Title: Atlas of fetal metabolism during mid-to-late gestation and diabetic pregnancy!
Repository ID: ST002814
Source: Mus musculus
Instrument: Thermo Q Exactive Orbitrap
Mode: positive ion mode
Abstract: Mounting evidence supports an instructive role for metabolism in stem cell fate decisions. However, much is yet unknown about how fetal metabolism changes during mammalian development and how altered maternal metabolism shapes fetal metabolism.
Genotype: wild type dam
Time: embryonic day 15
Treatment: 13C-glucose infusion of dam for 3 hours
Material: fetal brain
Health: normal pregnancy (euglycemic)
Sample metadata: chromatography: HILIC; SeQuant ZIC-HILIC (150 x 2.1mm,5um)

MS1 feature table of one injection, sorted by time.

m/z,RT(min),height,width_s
621.944,9.65,3.6e4,25
472.124,9.65,3.3e4,16
790.007,9.65,3.3e4,16
231.036,9.65,3.2e4,16
364.099,9.65,3.0e4,13
249.046,9.65,2.7e4,13
283.080,9.65,2.6e4,19
681.069,9.65,2.3e4,31
423.182,9.65,1.9e4,137
274.014,9.65,1.9e4,13
643.925,9.65,1.6e4,16
244.190,9.65,1.6e4,95
649.930,9.65,1.4e4,22
223.096,9.65,1.4e4,62
284.052,9.65,1.2e4,13
212.128,9.71,1.7e5,120
283.018,9.71,1.5e5,22
284.083,9.71,1.1e5,19
281.073,9.71,1.1e5,19
207.005,9.71,4.6e4,16
462.193,9.71,4.5e4,16
282.076,9.71,4.4e4,16
212.075,9.71,4.1e4,22
127.039,9.71,3.7e4,19
484.276,9.71,3.4e4,22
521.066,9.71,3.3e4,13
212.119,9.71,3.1e4,35
228.026,9.71,3.1e4,19
145.097,9.71,3.0e4,38
246.036,9.71,2.7e4,13
595.935,9.71,2.7e4,35
212.067,9.71,2.3e4,91
265.050,9.71,2.2e4,13
993.705,9.71,2.1e4,38
417.161,9.71,2.1e4,22
277.102,9.76,1.1e5,16
290.145,9.76,9.3e4,19
265.056,9.76,5.3e4,38
262.139,9.76,4.1e4,19
744.081,9.76,3.7e4,19
320.108,9.76,2.7e4,12
993.505,9.76,2.2e4,47
305.001,9.76,1.1e4,13
157.122,9.76,9.5e3,35
304.161,9.81,9.1e4,19
386.231,9.81,4.0e4,25
221.149,9.81,2.8e4,29
679.204,9.81,1.4e4,13
171.088,9.81,1.1e4,58
83.061,9.81,1.1e4,137
488.163,9.86,1.2e5,19
612.180,9.86,1.1e5,19
276.155,9.86,1.0e5,22
133.125,9.86,1.0e5,25
114.092,9.86,1.0e5,44
305.040,9.86,9.8e4,13
212.125,9.86,8.5e4,31
305.235,9.86,7.7e4,13
812.092,9.86,6.2e4,16
88.039,9.86,4.9e4,13
834.067,9.86,3.4e4,16
587.108,9.86,3.4e4,13
565.127,9.86,3.3e4,16
710.792,9.86,2.8e4,35
175.119,9.86,2.5e4,22
993.305,9.86,2.4e4,28
241.081,9.86,2.2e4,13
176.141,9.86,1.7e4,22
384.071,9.86,1.6e4,13
175.136,9.86,1.5e4,19
84.044,9.86,1.3e4,42
336.139,9.92,2.3e5,19
290.098,9.92,1.7e5,22
350.155,9.92,1.6e5,19
287.087,9.92,1.5e5,19
626.214,9.92,1.5e5,13
516.185,9.92,1.4e5,16
647.143,9.92,1.3e5,16
70.129,9.92,1.3e5,10
322.124,9.92,9.3e4,16
424.155,9.92,8.6e4,19
158.044,9.92,5.7e4,19
446.116,9.92,5.3e4,19
547.163,9.92,5.0e4,16
394.145,9.92,3.4e4,22
269.076,9.92,3.3e4,13
447.038,9.92,2.9e4,13
76.274,9.92,2.6e4,16
451.166,9.92,2.5e4,13
363.150,9.92,2.0e4,13
594.187,9.92,2.0e4,13
645.129,9.92,1.8e4,13
452.150,9.92,1.8e4,13
460.166,9.92,1.6e4,16
200.183,9.92,8.5e3,32
192.050,9.97,1.1e5,19
305.158,9.97,5.3e4,19
349.061,9.97,4.6e4,16
187.000,9.97,3.2e4,22
426.006,9.97,3.0e4,16
206.055,9.97,1.8e4,38
280.263,9.97,1.3e4,29
270.180,9.97,1.3e4,141
84.081,9.97,1.2e4,114
554.141,10.02,3.9e4,19
340.080,10.02,3.7e4,19
246.133,10.02,2.1e4,205
218.984,10.02,1.9e4,202
366.150,10.07,2.0e5,19
212.178,10.07,1.3e5,36
147.113,10.07,1.0e5,22
291.082,10.07,7.8e4,16
613.179,10.07,6.6e4,29
74.097,10.07,5.5e4,32
212.138,10.07,3.4e4,55
313.063,10.07,2.1e4,13
184.140,10.07,1.5e4,49
218.150,10.07,1.1e4,16
317.153,10.07,9.2e3,22
309.165,10.13,1.5e5,16
250.050,10.13,1.2e5,26
238.037,10.13,1.1e5,19
308.082,10.13,1.1e5,13
669.077,10.13,7.1e4,16
399.144,10.13,5.9e4,26
382.199,10.13,5.2e4,29
651.112,10.13,4.2e4,20
824.244,10.13,2.7e4,13
146.165,10.13,2.5e4,16
284.052,10.13,1.8e4,20
749.079,10.13,1.2e4,20
180.102,10.13,1.1e4,26
274.176,10.13,1.1e4,13
99.056,10.13,7.8e3,126
590.088,10.18,1.0e5,16
277.102,10.18,5.5e4,16
104.079,10.18,5.4e4,9
657.122,10.18,4.4e4,20
537.098,10.18,3.2e4,16
372.044,10.18,2.8e4,13
70.571,10.18,2.2e4,16
754.176,10.18,1.4e4,13
89.108,10.18,1.2e4,20
217.179,10.18,9.4e3,130
746.096,10.23,7.2e4,20
355.018,10.23,5.5e4,16
104.102,10.23,4.5e4,20
188.115,10.23,3.9e4,20
300.191,10.23,3.0e4,23
203.140,10.23,1.8e4,13
203.227,10.23,1.7e4,27
556.137,10.23,1.6e4,16
612.070,10.23,1.3e4,16
520.181,10.23,1.1e4,20
273.147,10.29,1.7e5,23
104.094,10.29,9.6e4,20
733.106,10.29,5.3e4,20
301.152,10.29,4.4e4,20
104.093,10.29,4.3e4,20
204.147,10.29,3.6e4,20
612.126,10.29,3.6e4,16
375.223,10.29,3.5e4,13
206.152,10.29,2.3e4,27
285.069,10.29,2.2e4,17
306.093,10.29,1.3e4,20
755.092,10.29,1.3e4,20
240.170,10.29,9.0e3,127
213.132,10.29,7.6e3,17
711.125,10.35,1.3e5,17
104.137,10.35,6.0e4,17
245.076,10.35,3.7e4,20
203.183,10.35,2.7e4,46
104.113,10.35,2.2e4,30
710.791,10.35,7.9e3,17
248.076,10.40,9.6e4,17
249.071,10.40,4.7e4,17
262.887,10.40,2.9e4,14
257.932,10.40,2.8e4,14
164.920,10.40,2.2e4,21
158.912,10.40,1.9e4,14
183.965,10.40,1.6e4,17
351.139,10.40,1.0e4,14
104.135,10.46,2.3e5,20
104.095,10.46,1.6e5,14
142.938,10.46,9.8e4,21
104.080,10.46,8.5e4,24
104.104,10.46,7.0e4,21
137.983,10.46,4.7e4,17
104.114,10.46,3.8e4,21
176.961,10.46,2.9e4,27
198.943,10.46,2.8e4,21
397.101,10.46,1.6e4,21
260.001,10.46,1.4e4,14
193.988,10.46,1.3e4,21
244.023,10.46,1.2e4,17
224.978,10.46,1.1e4,14
354.025,10.46,1.0e4,14
290.072,10.46,9.3e3,17
104.118,10.52,1.6e5,14
262.897,10.52,8.5e3,17
79.022,10.57,1.3e5,127
104.136,10.57,8.7e4,17
117.102,10.57,5.3e4,27
104.101,10.57,3.0e4,27
212.075,10.57,2.6e4,40
487.995,10.57,9.6e3,27
522.930,10.57,8.7e3,17
566.923,10.57,7.8e3,17
447.346,10.57,6.8e3,24
421.321,10.57,6.7e3,21
484.974,10.63,1.7e5,24
547.970,10.63,1.0e5,27
506.957,10.63,9.7e4,27
523.970,10.63,7.2e4,27
466.012,10.63,5.3e4,27
506.943,10.63,3.6e4,24
564.997,10.63,2.6e4,27
528.941,10.63,2.6e4,23
563.948,10.63,2.2e4,23
524.954,10.63,1.7e4,23
569.952,10.63,1.4e4,27
604.919,10.63,1.2e4,23
626.902,10.63,1.1e4,20
152.056,10.63,1.1e4,17
310.007,10.63,1.1e4,14
232.118,10.63,6.0e3,27
211.064,10.69,1.5e5,17
213.071,10.69,5.9e4,17
193.034,10.69,3.6e4,17
224.076,10.69,2.2e4,20
214.074,10.69,2.2e4,17
408.045,10.69,1.3e4,14
541.981,10.69,1.3e4,20
561.968,10.69,1.2e4,20
257.033,10.69,1.0e4,17
81.018,10.69,7.6e3,120
212.068,10.74,1.5e5,17
230.990,10.74,1.3e5,24
218.026,10.74,1.2e5,20
212.011,10.74,1.0e5,53
297.056,10.74,7.0e4,24
264.071,10.74,6.7e4,20
205.129,10.74,5.4e4,24
231.993,10.74,5.4e4,17
265.111,10.74,5.4e4,37
232.996,10.74,5.2e4,20
296.097,10.74,4.6e4,17
606.083,10.74,4.3e4,20
236.998,10.74,4.2e4,30
219.029,10.74,4.1e4,24
298.059,10.74,2.9e4,24
256.030,10.74,2.9e4,24
299.063,10.74,2.7e4,27
608.090,10.74,2.1e4,14
409.049,10.74,2.1e4,14
147.029,10.74,2.1e4,14
297.100,10.74,2.0e4,17
238.001,10.74,1.8e4,24
609.093,10.74,1.8e4,20
407.042,10.74,1.7e4,14
298.104,10.74,1.7e4,17
234.000,10.74,1.7e4,20
238.092,10.74,1.7e4,20
239.004,10.74,1.6e4,27
278.011,10.74,1.5e4,30
195.041,10.74,1.4e4,14
368.040,10.74,1.4e4,14
258.036,10.74,1.3e4,17
300.066,10.74,1.3e4,20
150.058,10.74,9.4e3,123
256.042,10.74,9.0e3,13
274.273,10.74,8.5e3,13
118.051,10.74,8.2e3,38
180.102,10.74,7.7e3,14
308.075,10.74,7.0e3,27
370.233,10.74,6.7e3,62
200.164,10.74,6.5e3,27
286.053,10.80,3.0e4,20
258.979,10.80,7.6e3,17
406.145,10.86,5.5e4,17
177.054,10.86,6.7e3,20
341.002,10.91,6.1e4,37
362.984,10.91,2.5e4,31
618.072,10.91,8.0e3,34
216.123,10.91,5.9e3,96
322.992,10.97,2.1e4,27
243.137,10.97,1.7e4,131
189.089,10.97,1.4e4,31
344.012,10.97,1.1e4,31
262.143,10.97,8.8e3,130
144.138,10.97,6.9e3,27
483.991,11.02,1.4e5,27
328.074,11.02,1.2e5,17
298.187,11.02,8.7e4,27
175.144,11.02,4.7e4,31
340.062,11.02,4.4e4,24
103.087,11.02,2.7e4,37
344.048,11.02,2.6e4,17
505.957,11.02,2.4e4,31
263.087,11.02,2.0e4,14
505.973,11.02,1.9e4,21
190.157,11.02,1.8e4,24
546.985,11.02,1.6e4,24
527.033,11.02,1.1e4,17
347.023,11.02,1.0e4,31
527.940,11.02,9.6e3,27
92.071,11.02,7.9e3,89
134.118,11.02,5.7e3,14
306.092,11.08,2.3e5,17
306.075,11.08,1.6e5,17
372.034,11.08,7.9e4,21
250.037,11.08,2.4e4,68
328.057,11.08,2.1e4,21
213.120,11.08,1.4e4,21
402.226,11.08,1.3e4,17
410.030,11.08,6.5e3,31
192.167,11.08,6.2e3,24
464.080,11.14,1.4e5,21
465.084,11.14,7.7e4,17
466.087,11.14,4.9e4,17
257.152,11.14,4.2e4,41
486.062,11.14,2.2e4,21
133.091,11.14,2.1e4,17
133.058,11.14,1.8e4,24
387.139,11.14,1.4e4,28
487.066,11.14,1.4e4,14
522.987,11.14,1.1e4,21
133.086,11.14,8.0e3,21
122.060,11.14,6.2e3,76
384.220,11.14,5.9e3,37
112.087,11.20,8.2e4,139
424.101,11.20,5.0e4,17
344.184,11.20,4.1e4,24
212.131,11.20,4.0e4,14
163.107,11.20,3.0e4,31
177.061,11.20,1.7e4,28
119.081,11.20,8.8e3,17
146.117,11.20,6.4e3,55
136.107,11.25,5.5e4,28
155.079,11.25,5.4e4,24
137.110,11.25,2.0e4,25
70.066,11.25,1.7e4,17
446.083,11.25,1.4e4,14
206.055,11.25,9.1e3,83
171.088,11.25,8.3e3,41
113.071,11.25,7.2e3,76
183.974,11.25,5.7e3,28
133.056,11.31,4.0e4,21
133.113,11.31,3.4e4,21
158.922,11.31,1.2e4,93
116.084,11.31,1.1e4,14
240.925,11.31,1.0e4,96
171.053,11.31,9.7e3,55
118.052,11.31,8.9e3,76
260.010,11.31,7.4e3,80
142.948,11.37,8.9e4,90
212.127,11.37,6.9e4,17
354.035,11.37,1.0e4,83
274.175,11.37,9.4e3,69
118.100,11.37,8.1e3,76
185.128,11.43,7.7e4,21
179.128,11.43,5.1e4,31
214.646,11.43,1.4e4,28
180.904,11.43,9.3e3,76
157.086,11.43,6.5e3,48
369.249,11.49,1.7e5,31
100.112,11.49,1.6e5,45
358.029,11.49,4.3e4,21
201.972,11.49,1.3e4,83
262.906,11.49,9.1e3,76
384.966,11.49,8.4e3,48
352.054,11.49,6.5e3,69
198.097,11.49,6.2e3,49
87.056,11.49,4.7e3,31
598.067,11.54,9.6e4,17
603.023,11.54,3.3e4,17
405.008,11.54,1.8e4,17
406.145,11.54,1.1e4,14
601.076,11.54,1.1e4,17
422.035,11.54,9.5e3,21
124.041,11.54,9.3e3,93
232.165,11.54,7.3e3,14
357.249,11.60,1.8e5,28
212.129,11.60,7.2e4,55
217.950,11.60,1.8e4,86
218.150,11.60,8.6e3,21
96.958,11.60,7.9e3,66
421.321,11.60,6.0e3,21
144.102,11.66,4.1e4,35
161.104,11.66,3.8e4,24
161.121,11.66,3.5e4,28
161.135,11.66,3.5e4,28
220.925,11.66,2.6e4,90
563.976,11.66,2.5e4,31
161.134,11.66,1.8e4,24
562.992,11.66,1.6e4,31
189.123,11.66,7.4e3,66
643.943,11.66,6.2e3,14
286.201,11.66,5.5e3,38
198.007,11.66,5.5e3,31
